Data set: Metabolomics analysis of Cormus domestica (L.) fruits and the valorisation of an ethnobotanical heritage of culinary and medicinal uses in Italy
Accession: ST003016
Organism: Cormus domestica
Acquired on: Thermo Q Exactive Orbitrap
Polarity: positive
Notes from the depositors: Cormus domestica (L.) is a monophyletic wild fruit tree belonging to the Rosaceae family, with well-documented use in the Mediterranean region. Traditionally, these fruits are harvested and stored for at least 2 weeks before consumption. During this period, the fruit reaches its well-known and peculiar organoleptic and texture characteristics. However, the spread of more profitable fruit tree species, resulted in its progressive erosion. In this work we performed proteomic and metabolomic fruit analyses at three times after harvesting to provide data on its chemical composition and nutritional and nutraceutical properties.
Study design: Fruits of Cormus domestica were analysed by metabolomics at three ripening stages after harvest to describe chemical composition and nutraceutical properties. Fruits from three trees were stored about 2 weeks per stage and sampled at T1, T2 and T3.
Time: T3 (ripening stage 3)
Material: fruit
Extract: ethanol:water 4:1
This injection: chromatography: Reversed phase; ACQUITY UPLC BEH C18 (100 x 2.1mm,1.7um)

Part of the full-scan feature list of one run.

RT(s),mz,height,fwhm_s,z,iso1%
338,295.151,7.7e6,3,1,15
338,318.227,2.5e6,3,1,17
338,336.201,1.3e6,4,-,-
338,103.075,1.2e6,79,-,-
338,437.144,9.9e5,3,-,-
338,395.167,4.1e6,3,1,20
338,193.122,1.0e6,3,-,-
338,277.141,1.8e6,3,1,16
338,332.258,1.5e6,3,1,17
338,339.767,1.4e6,3,2,37
338,133.101,1.1e6,5,-,-
339,169.122,8.6e6,3,1,10
339,255.159,1.6e6,3,1,16
339,93.070,1.1e6,3,-,-
339,487.215,1.4e6,4,1,25
339,325.162,1.2e6,9,-,-
340,229.074,5.0e6,3,1,10
340,352.233,2.3e6,3,1,15
340,83.085,2.3e6,4,-,-
340,449.199,1.9e6,3,1,22
340,253.041,1.8e6,3,-,-
340,245.047,1.2e6,3,-,-
340,255.038,1.1e6,3,-,-
340,324.201,1.9e6,3,1,16
340,115.039,1.3e6,6,-,-
340,195.099,8.4e6,3,1,9
340,229.141,6.3e6,10,1,11
340,405.314,2.1e6,3,2,48
340,416.305,1.9e6,3,2,42
340,207.159,1.4e6,9,-,-
340,345.131,1.4e6,4,-,-
341,265.152,6.9e6,3,1,13
341,243.170,4.1e6,3,1,14
341,387.199,1.3e6,9,1,20
342,493.225,1.3e6,4,1,21
342,173.153,1.2e6,4,-,-
343,213.146,2.9e6,5,1,14
343,332.258,1.1e6,3,-,-
343,608.385,1.1e6,2,1,34
343,279.157,1.0e6,4,-,-
343,415.193,6.2e6,3,1,20
343,231.159,2.7e6,3,1,13
343,315.687,1.2e6,2,2,29
343,318.165,1.1e6,3,2,30
343,410.238,9.7e5,3,-,-
343,613.340,9.5e5,2,-,-
343,181.083,1.2e6,13,-,-
343,115.039,1.2e6,3,-,-
344,461.178,1.2e6,2,-,-
344,371.167,3.0e6,6,1,17
344,143.034,1.2e6,2,-,-
344,341.193,9.8e5,3,-,-
344,292.227,4.5e6,3,1,18
344,249.109,3.5e6,4,1,12
344,167.107,9.9e5,5,-,-
345,209.114,7.9e6,3,1,11
345,227.128,2.7e6,4,1,13
345,373.317,1.7e6,3,1,20
346,318.227,2.9e6,3,1,18
346,267.120,1.9e6,5,1,14
346,197.078,1.4e6,8,-,-
346,545.199,2.1e6,3,1,29
346,419.094,1.7e6,5,1,19
346,115.039,1.2e6,4,-,-
346,221.117,9.4e5,3,-,-
346,345.169,9.4e5,3,-,-
346,262.201,4.0e6,3,1,16
346,155.106,4.0e6,4,1,9
346,127.112,3.8e6,3,1,9
346,187.133,2.2e6,4,1,11
346,173.117,1.7e6,4,-,-
346,147.044,1.4e6,4,-,-
347,99.080,2.3e6,4,-,-
347,697.522,1.9e6,3,1,48
347,143.034,1.3e6,4,-,-
348,360.255,6.1e6,3,2,40
348,163.075,4.3e6,3,1,11
348,131.049,2.9e6,3,1,10
348,401.214,2.7e6,3,1,19
348,397.125,2.3e6,3,1,23
348,355.172,6.3e6,4,1,18
348,153.127,3.6e6,4,1,12
348,323.146,2.1e6,4,1,16
348,350.217,1.2e6,4,-,-
348,343.173,1.3e6,5,1,17
349,517.225,2.4e6,4,1,29
349,512.270,1.0e6,3,1,23
349,233.115,2.0e6,5,1,13
349,211.133,1.7e6,7,-,-
349,267.156,1.3e6,3,-,-
349,143.034,1.2e6,1,-,-
350,417.118,1.9e6,3,1,21
350,309.131,1.1e6,4,-,-
350,253.104,4.7e6,3,1,12
350,276.180,1.3e6,3,-,-
350,167.104,1.1e6,3,-,-
351,251.185,1.2e6,9,-,-
351,273.167,4.2e6,8,1,13
351,311.146,1.9e6,3,1,14
351,281.172,2.9e6,3,1,15
351,237.146,1.4e6,3,-,-
351,107.070,1.2e6,10,-,-
351,208.190,1.1e6,6,-,-
352,313.162,6.8e6,2,1,16
352,163.133,5.8e6,7,1,8
352,471.089,3.9e6,3,1,24
352,337.700,1.5e6,3,2,32
352,340.178,1.4e6,2,2,35
353,449.107,2.9e6,4,1,22
353,216.159,2.4e6,3,1,12
353,173.985,2.1e6,13,-,-
353,143.034,1.3e6,4,-,-
353,177.054,1.3e6,3,-,-
353,115.039,1.2e6,9,-,-
353,137.132,9.8e5,9,-,-
353,302.691,6.4e6,3,2,36
353,611.485,6.3e6,3,1,34
353,294.709,2.3e6,3,2,34
353,314.674,2.1e6,3,2,28
353,604.383,1.8e6,3,1,28
353,310.677,1.5e6,3,2,34
354,583.454,3.8e6,3,1,33
354,294.702,1.1e6,2,2,47
354,289.071,1.6e6,3,-,-
354,207.099,1.1e6,7,-,-
354,143.034,1.1e6,1,-,-
354,318.191,1.0e6,4,-,-
355,295.151,6.6e6,3,1,16
355,271.152,1.2e6,4,-,-
355,277.141,1.2e6,5,-,-
355,255.159,1.1e6,4,-,-
355,275.091,6.3e6,3,1,15
355,459.126,3.5e6,3,1,24
355,318.227,1.5e6,3,-,-
355,396.309,1.2e6,2,2,55
356,257.136,2.8e6,6,1,11
356,332.258,1.6e6,3,1,24
356,143.034,1.4e6,1,-,-
356,225.109,1.3e6,3,-,-
356,239.125,5.7e6,3,1,13
356,473.199,1.5e6,3,1,23
356,299.147,1.4e6,3,-,-
356,262.201,1.0e6,3,-,-
357,151.112,3.8e6,10,-,-
357,321.131,2.5e6,3,1,17
357,289.164,2.3e6,3,1,16
357,461.856,1.6e6,3,2,57
357,472.847,1.5e6,2,2,53
357,183.078,1.4e6,5,-,-
357,191.104,1.1e6,5,-,-
357,329.157,8.2e6,3,1,15
357,173.985,1.8e6,3,-,-
358,107.085,4.7e6,20,-,-
358,169.122,3.9e6,12,-,-
358,129.127,2.3e6,3,-,-
358,161.096,1.5e6,6,-,-
358,352.233,1.0e6,3,-,-
358,111.117,2.1e6,3,-,-
358,297.131,1.4e6,4,-,-
358,115.039,1.2e6,3,-,-
358,309.191,9.7e5,3,-,-
358,179.107,9.2e5,32,-,-
358,309.167,1.7e6,4,1,18
358,261.110,9.5e5,3,-,-
359,281.172,1.9e6,4,1,16
359,463.214,1.2e6,3,-,-
359,172.206,5.4e6,5,1,13
359,173.985,1.7e6,1,-,-
360,617.147,1.9e6,3,1,27
360,143.034,1.2e6,6,-,-
360,253.141,2.7e6,4,1,14
360,595.165,2.1e6,3,1,32
360,359.713,1.5e6,2,2,32
360,171.149,7.2e6,3,1,9
360,213.159,2.8e6,3,1,13
360,193.131,1.8e6,3,-,-
360,318.191,9.9e5,4,-,-
360,346.222,9.4e5,3,-,-
361,353.157,2.4e6,3,1,19
361,403.193,1.0e6,11,-,-
361,323.146,3.4e6,3,1,16
361,173.985,2.0e6,2,-,-
361,140.068,1.1e6,21,-,-
362,317.065,4.7e6,6,1,16
362,242.284,3.5e6,3,1,15
362,397.183,3.0e6,3,1,21
362,267.120,1.7e6,5,-,-
362,481.168,1.5e6,3,1,24
362,275.049,1.1e6,4,-,-
362,332.065,1.2e6,6,-,-
363,351.250,2.0e6,3,2,37
363,345.152,1.2e6,3,-,-
363,340.259,4.1e6,3,2,43
364,355.172,2.8e6,3,1,15
364,427.788,2.2e6,3,2,49
364,211.133,1.4e6,6,-,-
364,429.173,9.6e5,4,-,-
364,227.128,2.7e6,4,1,12
364,810.606,1.5e6,3,1,46
364,832.588,1.1e6,3,1,50
365,153.127,3.6e6,4,1,11
365,353.193,1.6e6,4,1,19
365,115.039,1.3e6,3,-,-
365,311.146,3.8e6,3,1,15
365,397.219,1.4e6,3,1,21
365,347.146,1.4e6,4,-,-
365,111.117,6.9e6,3,1,9
365,129.127,6.2e6,3,1,10
365,326.217,3.7e6,3,1,13
365,309.191,2.9e6,3,1,14
365,147.138,2.9e6,3,-,-
365,393.143,1.9e6,3,1,21
365,343.173,1.2e6,6,-,-
365,639.356,1.1e6,3,1,34
366,181.122,8.1e6,3,1,13
366,329.157,6.6e6,3,1,16
366,487.215,6.4e6,3,1,23
366,260.185,6.3e6,3,1,15
366,281.172,2.4e6,3,1,16
366,482.259,1.1e6,3,-,-
366,177.088,3.0e6,3,1,10
366,115.075,3.6e6,4,-,-
366,487.194,2.8e6,3,1,27
366,137.096,1.9e6,5,-,-
367,414.233,8.7e6,3,1,17
367,97.065,2.3e6,4,-,-
367,115.039,1.5e6,1,-,-
367,143.034,1.3e6,5,-,-
367,399.199,2.9e6,4,1,19
367,381.188,1.8e6,7,1,21
367,481.159,1.5e6,3,1,24
368,401.214,1.8e6,5,1,20
368,381.726,1.5e6,2,2,31
368,384.204,1.0e6,2,-,-
368,253.104,7.9e6,3,1,12
368,235.130,7.2e6,3,1,13
368,195.138,4.5e6,3,-,-
368,276.180,2.7e6,3,1,14
368,258.206,2.7e6,3,1,15
368,230.175,2.2e6,3,1,13
368,248.149,1.8e6,3,-,-
368,218.211,1.5e6,3,-,-
368,369.188,1.2e6,11,-,-
369,193.119,1.1e6,3,-,-
369,137.132,1.0e6,5,-,-
369,357.188,2.6e6,5,1,17
369,173.985,1.9e6,6,-,-
370,540.380,1.1e6,3,2,66
370,518.398,1.0e6,3,2,62
370,385.183,9.4e5,16,-,-
370,325.162,2.4e6,9,1,17
370,265.023,1.5e6,44,-,-
370,529.389,1.2e6,3,2,58
370,134.996,5.7e6,63,-,-
370,487.214,1.7e6,3,1,24
370,90.977,1.2e6,12,-,-
371,129.091,2.7e6,4,-,-
371,403.230,3.1e6,3,1,23
371,183.102,1.6e6,8,-,-
371,387.199,1.3e6,4,1,19
371,297.167,1.0e6,5,-,-
371,143.034,1.3e6,6,-,-
372,167.107,2.2e6,8,1,11
372,381.248,1.3e6,3,1,20
372,258.206,4.2e6,3,1,15
372,213.148,3.7e6,4,1,13
372,267.120,2.2e6,5,1,14
372,493.134,1.3e6,3,1,26
372,397.219,9.6e5,3,-,-
372,195.138,5.6e6,4,1,13
372,257.136,5.1e6,3,1,12
372,253.141,3.1e6,8,1,12
372,230.175,2.9e6,3,1,12
373,311.146,5.8e6,4,1,16
373,323.146,2.6e6,4,1,19
373,195.099,1.6e6,4,-,-
373,235.154,1.3e6,3,-,-
373,280.212,1.0e6,3,-,-
373,252.180,9.7e5,3,-,-
373,334.222,1.3e6,5,-,-
373,283.188,1.1e6,4,-,-
374,211.094,6.7e6,5,1,10
374,279.157,1.7e6,10,-,-
374,203.128,1.2e6,4,-,-
374,269.136,9.9e5,5,-,-
374,217.143,2.1e6,4,1,14
374,463.325,6.8e6,3,1,25
374,441.343,3.5e6,3,1,27
374,349.126,1.0e6,3,-,-
375,229.141,1.6e6,4,-,-
375,403.739,1.2e6,2,2,34
375,287.146,4.6e6,3,1,13
375,337.162,1.6e6,4,1,18
375,401.214,1.2e6,5,1,20
375,277.141,9.7e5,4,-,-
376,169.086,3.2e6,4,-,-
376,350.217,2.0e6,3,-,-
376,227.128,1.9e6,4,-,-
376,371.146,1.2e6,2,1,19
376,249.110,3.3e6,3,1,14
376,251.125,2.7e6,8,1,12
376,293.136,1.5e6,4,-,-
377,135.117,2.3e6,3,1,13
377,487.215,2.0e6,2,1,25
377,378.236,1.7e6,2,-,-
377,417.173,1.7e6,3,1,17
377,484.330,1.4e6,1,2,61
377,356.254,9.3e5,2,-,-
377,473.340,6.0e6,2,2,52
377,171.138,1.4e6,3,-,-
377,407.792,3.0e6,2,2,51
377,149.953,2.2e6,336,-,-
377,395.191,1.1e6,3,-,-
377,233.115,9.7e5,3,-,-
377,396.801,6.9e6,3,2,48
378,143.034,1.1e6,3,-,-
378,77.941,3.2e6,1,-,-
378,78.054,1.3e6,1,-,-
378,396.737,9.6e5,5,2,35
378,393.729,9.6e5,4,-,-
378,372.214,5.3e6,3,2,49
378,306.243,4.1e6,3,1,23
378,75.500,3.9e6,2,-,-
378,75.499,2.8e6,2,-,-
378,79.075,1.5e6,6,-,-
379,367.219,6.5e6,3,2,39
379,85.064,2.2e6,3,-,-
379,375.241,1.3e6,3,2,39
379,75.610,1.0e6,3,-,-
379,371.216,8.6e6,3,2,45
379,696.538,5.9e6,3,1,40
379,368.219,4.1e6,3,2,47
379,145.049,4.0e6,1,-,-
379,77.941,3.5e6,4,-,-
379,717.467,3.0e6,3,1,57
379,370.716,2.9e6,3,-,-
379,366.714,2.3e6,3,-,-
379,114.091,2.2e6,3,-,-
379,78.054,1.6e6,3,-,-
379,382.728,1.6e6,3,2,54
379,75.612,1.5e6,3,-,-
379,393.226,1.5e6,4,-,-
379,369.216,1.4e6,3,2,57
379,331.255,1.4e6,2,2,28
379,769.480,1.3e6,3,1,40
379,78.053,1.2e6,4,-,-
379,763.463,1.2e6,3,1,58
379,77.943,4.4e6,4,-,-
379,373.214,3.6e6,3,2,39
379,698.485,2.6e6,3,2,72
380,235.094,3.8e6,3,1,13
380,230.139,2.0e6,3,-,-
380,724.569,4.1e6,5,1,42
380,213.112,3.1e6,3,1,13
380,177.127,2.7e6,6,1,15
380,396.235,1.9e6,4,-,-
380,167.107,1.1e6,19,-,-
381,159.117,3.1e6,5,-,-
381,191.143,2.3e6,5,1,18
381,217.120,1.9e6,6,1,17
381,425.752,1.3e6,2,-,-
381,143.034,1.1e6,3,-,-
381,127.112,9.5e5,5,-,-
382,325.227,5.3e6,3,1,23
382,332.258,1.5e6,3,1,25
382,153.127,3.4e6,4,1,10
382,311.146,3.1e6,4,1,15
382,143.034,1.1e6,2,-,-
383,127.039,6.5e6,122,-,-
383,134.996,5.6e6,6,-,-
383,441.173,3.5e6,3,1,19
383,436.217,2.4e6,3,1,21
383,281.172,2.1e6,3,1,15
383,233.114,1.7e6,3,-,-
383,318.227,1.3e6,3,-,-
383,295.151,6.9e6,3,1,16
383,211.133,1.9e6,3,-,-
384,337.162,1.2e6,7,-,-
384,325.162,1.3e6,14,-,-
384,129.052,4.0e6,14,-,-
384,209.078,1.8e6,6,-,-
384,115.039,1.1e6,8,-,-
385,209.114,3.4e6,3,1,13
385,281.136,1.9e6,3,1,15
385,244.227,9.5e5,9,-,-
385,487.214,9.3e5,6,1,28
386,207.099,1.1e6,8,-,-
386,329.243,1.2e6,3,-,-
386,369.188,1.9e6,13,-,-
386,334.222,1.0e6,3,-,-
387,397.183,9.7e5,13,-,-
387,145.049,4.9e6,31,-,-
388,293.136,3.2e6,6,1,17
388,323.146,3.1e6,4,1,17
388,339.141,2.4e6,5,-,-
388,399.199,4.6e6,3,1,21
388,211.094,2.5e6,4,1,10
388,173.985,2.2e6,20,-,-
388,203.127,9.9e5,4,-,-
388,287.102,9.8e5,4,-,-
